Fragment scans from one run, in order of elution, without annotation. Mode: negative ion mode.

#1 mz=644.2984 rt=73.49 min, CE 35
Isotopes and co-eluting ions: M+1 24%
MZ	relative abundance
197.071	0.04
210.041	0.07
254.189	0.21
272.177	1.00
306.107	0.13
371.203	0.14
374.139	0.05
392.270	0.06
393.298	0.05
424.001	0.03
514.970	0.05
597.911	0.04
600.068	0.20

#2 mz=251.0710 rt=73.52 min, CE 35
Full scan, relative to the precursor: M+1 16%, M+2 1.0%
MZ	relative abundance
117.078	0.09
148.900	0.08
178.891	0.10
180.143	0.14
180.875	0.08
207.062	1.00
208.050	0.93
222.063	0.62
223.185	0.72

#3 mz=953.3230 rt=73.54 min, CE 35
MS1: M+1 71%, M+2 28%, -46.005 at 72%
MZ	relative abundance
277.139	0.09
311.329	0.08
371.296	0.09
401.309	0.14
440.969	0.07
505.020	0.17
530.971	0.15
549.413	0.08
597.205	0.23
645.541	0.10
651.128	0.08
683.310	0.10
701.389	0.08
739.201	0.07
756.583	0.18
757.403	1.00
759.405	0.20
761.109	0.13
777.346	0.71
789.550	0.34
811.192	0.11
815.330	0.44
817.220	0.16
833.452	0.37
905.309	0.11
908.444	0.18
909.378	0.33
935.251	0.81

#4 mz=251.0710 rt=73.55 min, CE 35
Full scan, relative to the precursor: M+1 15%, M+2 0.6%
MZ	relative abundance
182.107	0.07
191.992	0.24
204.923	0.08
207.178	0.72
208.156	1.00
219.023	0.32
221.761	0.07
223.063	0.75
224.101	0.14
236.005	0.16

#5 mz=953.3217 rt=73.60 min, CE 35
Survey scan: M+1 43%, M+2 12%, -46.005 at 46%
MZ	relative abundance
339.189	0.05
473.389	0.11
479.274	0.09
531.156	0.13
579.225	0.08
581.265	0.17
592.403	0.07
597.209	0.16
603.495	0.06
625.543	0.06
627.307	0.06
679.229	0.05
755.126	0.06
756.117	0.06
757.263	1.00
759.336	0.06
771.326	0.08
773.265	0.09
777.337	0.46
789.398	0.14
815.374	0.21
817.429	0.09
833.236	0.10
871.922	0.06
905.203	0.09
908.307	0.08
934.335	0.07
935.264	0.45

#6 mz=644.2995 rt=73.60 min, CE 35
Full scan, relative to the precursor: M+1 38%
MZ	relative abundance
211.093	0.04
228.951	0.05
254.155	0.14
272.086	1.00
273.127	0.51
304.783	0.06
306.012	0.13
307.063	0.06
320.249	0.04
349.141	0.04
371.324	0.17
372.386	0.40
392.205	0.05
412.266	0.03
534.699	0.07
563.475	0.06
567.156	0.08
581.113	0.34
583.248	0.05
599.218	0.08
601.415	0.06
609.276	0.04

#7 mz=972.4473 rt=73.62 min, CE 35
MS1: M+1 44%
MZ	relative abundance
272.008	0.16
306.292	0.76
307.239	0.30
463.284	0.23
530.781	0.14
564.449	0.30
566.527	0.41
624.281	0.10
635.390	0.15
665.487	0.12
698.274	0.17
699.583	0.10
780.573	0.14
820.769	0.10
823.651	0.28
833.483	0.10
843.404	0.68
856.078	0.10
890.643	0.14
908.628	1.00
910.944	0.23
914.680	0.34
926.140	0.19
939.128	0.08
954.508	0.93
956.401	0.17
957.119	0.27
958.080	0.28

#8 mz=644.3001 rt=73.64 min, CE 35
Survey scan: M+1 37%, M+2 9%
MZ	relative abundance
210.151	0.04
254.131	0.19
272.192	1.00
273.201	0.50
288.093	0.05
289.103	0.04
304.346	0.05
306.273	0.13
307.148	0.16
371.418	0.11
372.371	0.24
392.764	0.03
413.277	0.04
542.131	0.04
573.109	0.03
581.018	0.21
616.325	0.06
627.287	0.03

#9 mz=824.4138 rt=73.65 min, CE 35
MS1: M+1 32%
MZ	relative abundance
746.429	0.08
780.509	1.00

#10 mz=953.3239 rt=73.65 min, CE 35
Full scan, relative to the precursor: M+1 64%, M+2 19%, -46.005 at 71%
MZ	relative abundance
306.136	0.12
339.952	0.14
401.154	0.10
433.217	0.14
486.807	0.12
597.336	0.19
651.329	0.10
653.424	0.11
665.475	0.17
757.266	1.00
761.365	0.13
773.456	0.11
777.148	0.46
789.331	0.10
813.814	0.20
815.304	0.49
817.226	0.10
822.244	0.13
833.200	0.18
859.506	0.09
864.627	0.11
883.800	0.12
905.392	0.17
908.362	0.12
909.509	0.16
925.101	0.09
934.617	0.30
935.380	0.45

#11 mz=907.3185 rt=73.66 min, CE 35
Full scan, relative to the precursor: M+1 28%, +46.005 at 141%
MZ	relative abundance
326.358	0.05
397.265	0.06
503.514	0.07
535.338	0.69
549.722	0.11
575.440	0.11
586.503	0.05
589.304	0.19
595.222	0.12
681.444	0.56
683.375	0.12
695.296	0.22
699.378	0.23
711.385	0.42
713.364	0.21
731.343	0.88
770.193	0.05
816.497	0.07
819.474	0.07
833.449	0.05
842.600	0.15
847.342	0.05
860.448	0.07
863.580	0.07
871.422	0.08
877.356	0.09
888.621	0.16
889.536	1.00

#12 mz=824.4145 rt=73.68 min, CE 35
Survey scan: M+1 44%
MZ	relative abundance
746.565	0.08
780.465	1.00

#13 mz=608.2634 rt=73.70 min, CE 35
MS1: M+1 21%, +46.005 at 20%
MZ	relative abundance
224.238	0.22
269.931	0.37
272.116	0.52
300.988	0.59
346.405	0.21
350.165	0.15
364.449	0.30
409.434	0.35
410.395	0.32
423.337	0.32
442.375	0.24
448.362	0.19
477.504	1.00
486.522	0.44
488.242	0.20
506.387	0.73
508.462	0.22
510.163	0.35
511.232	0.27
524.134	0.47
562.042	0.36
564.316	0.38
566.529	0.14
570.368	0.30
572.224	0.66
576.345	0.94
590.257	0.84
591.479	0.36

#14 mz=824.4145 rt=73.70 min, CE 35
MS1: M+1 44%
MZ	relative abundance
746.673	0.07
747.537	0.08
780.489	0.84
781.466	1.00

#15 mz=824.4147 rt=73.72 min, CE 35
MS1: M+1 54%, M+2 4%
MZ	relative abundance
746.591	0.08
780.433	1.00

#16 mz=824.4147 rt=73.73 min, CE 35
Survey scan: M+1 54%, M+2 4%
MZ	relative abundance
746.591	0.07
747.565	0.03
780.453	1.00
781.482	0.64

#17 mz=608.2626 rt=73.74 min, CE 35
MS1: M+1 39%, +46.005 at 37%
MZ	relative abundance
268.900	0.13
324.763	0.23
330.143	0.20
382.401	0.10
394.956	0.11
404.389	0.17
428.730	0.10
432.378	0.20
453.088	0.09
475.139	0.13
476.285	0.11
487.433	0.11
489.292	0.30
503.413	0.11
520.096	0.22
523.324	0.17
542.492	0.40
545.655	0.12
547.870	0.12
563.602	0.11
566.255	0.22
567.945	0.32
570.255	0.29
572.410	0.32
576.259	1.00
580.413	0.30
586.009	0.60
590.301	0.30

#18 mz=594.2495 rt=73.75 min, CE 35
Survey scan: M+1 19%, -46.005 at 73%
MZ	relative abundance
404.471	0.05
510.274	0.11
518.308	0.04
544.305	0.68
548.115	0.04
550.361	0.05
562.243	0.13
575.574	0.05
576.176	1.00

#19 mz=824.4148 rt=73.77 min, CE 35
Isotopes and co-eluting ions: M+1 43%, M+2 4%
MZ	relative abundance
746.512	0.04
780.486	1.00
781.480	0.56

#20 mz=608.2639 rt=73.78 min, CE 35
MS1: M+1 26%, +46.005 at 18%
MZ	relative abundance
201.855	0.12
255.252	0.07
278.066	0.15
281.218	0.11
423.090	0.13
443.223	0.13
445.132	0.07
505.218	0.14
519.314	0.16
520.374	0.21
522.232	0.12
537.295	0.11
538.408	0.31
542.244	0.06
545.414	0.28
547.316	0.07
548.311	0.08
551.429	0.14
553.112	0.16
562.148	0.29
564.468	0.41
572.318	0.20
573.120	0.37
574.243	0.15
576.566	1.00
589.666	0.40
590.632	0.65
593.346	0.19

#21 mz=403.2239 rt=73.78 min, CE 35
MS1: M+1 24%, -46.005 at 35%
MZ	relative abundance
308.983	0.03
339.327	0.20
341.305	0.03
357.252	1.00
359.266	0.15
371.366	0.03
385.242	0.11

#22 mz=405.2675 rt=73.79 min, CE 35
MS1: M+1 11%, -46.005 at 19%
MZ	relative abundance
260.268	0.06
270.270	0.03
286.339	0.11
287.346	0.04
302.292	0.04
318.342	0.15
329.306	0.32
341.362	0.19
359.273	1.00
361.310	0.33
387.472	0.12

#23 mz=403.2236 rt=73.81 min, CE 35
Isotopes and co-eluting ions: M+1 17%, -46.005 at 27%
MZ	relative abundance
339.332	0.18
357.267	1.00
359.394	0.10
385.308	0.06

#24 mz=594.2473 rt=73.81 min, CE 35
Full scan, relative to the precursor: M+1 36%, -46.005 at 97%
MZ	relative abundance
299.161	0.03
389.862	0.04
470.141	0.05
510.191	0.10
531.186	0.06
542.021	0.08
544.183	0.50
548.265	0.05
550.511	0.06
562.459	0.04
576.224	1.00

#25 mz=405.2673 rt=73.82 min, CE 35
MZ	relative abundance
191.923	0.05
258.231	0.04
270.174	0.05
286.351	0.24
290.242	0.05
302.221	0.07
318.389	0.12
329.292	0.71
336.167	0.04
341.342	0.24
359.277	1.00
361.385	0.70
373.273	0.07
387.221	0.11

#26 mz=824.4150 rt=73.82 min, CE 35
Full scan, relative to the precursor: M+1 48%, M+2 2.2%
MZ	relative abundance
746.692	0.03
747.738	0.08
748.600	0.04
780.896	0.18
781.602	0.97
782.589	1.00

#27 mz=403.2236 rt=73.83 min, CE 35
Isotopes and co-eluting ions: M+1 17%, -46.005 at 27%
MZ	relative abundance
139.961	0.03
192.073	0.08
217.204	0.08
243.056	0.03
260.202	0.17
275.075	0.05
286.257	0.25
302.254	0.09
318.295	0.32
319.187	0.03
325.189	0.04
329.297	0.98
341.292	0.19
345.401	0.08
359.262	1.00
361.302	0.97
373.218	0.13
386.703	0.06
387.455	0.07

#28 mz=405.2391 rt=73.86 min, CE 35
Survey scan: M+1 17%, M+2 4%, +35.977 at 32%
MZ	relative abundance
192.142	0.07
217.193	0.04
246.285	0.05
258.302	0.05
260.260	0.17
275.231	0.03
286.230	0.33
287.263	0.06
290.319	0.03
292.367	0.03
302.331	0.09
318.308	0.30
319.209	0.04
329.256	1.00
336.248	0.05
344.391	0.08
345.427	0.05
359.279	0.63
360.757	0.04
361.383	0.76
373.282	0.10
387.384	0.08

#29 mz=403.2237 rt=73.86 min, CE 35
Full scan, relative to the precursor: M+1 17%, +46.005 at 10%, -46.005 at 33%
MZ	relative abundance
339.319	0.12
357.328	1.00
359.391	0.13
385.271	0.07

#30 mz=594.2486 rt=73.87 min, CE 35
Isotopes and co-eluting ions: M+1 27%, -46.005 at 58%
MZ	relative abundance
327.325	0.04
406.410	0.03
510.347	0.11
542.238	0.05
544.261	0.50
562.155	0.13
576.281	1.00

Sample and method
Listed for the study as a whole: Petroselinum crispum, blank sample
MS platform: LTQ-FT (Thermo Fisher Scientific)
Sample: tissue: root; treatment: cultivation shelf grown; organism: Petroselinum crispum; cultivar: Paramount
Title: LC-MS analysis of parsley
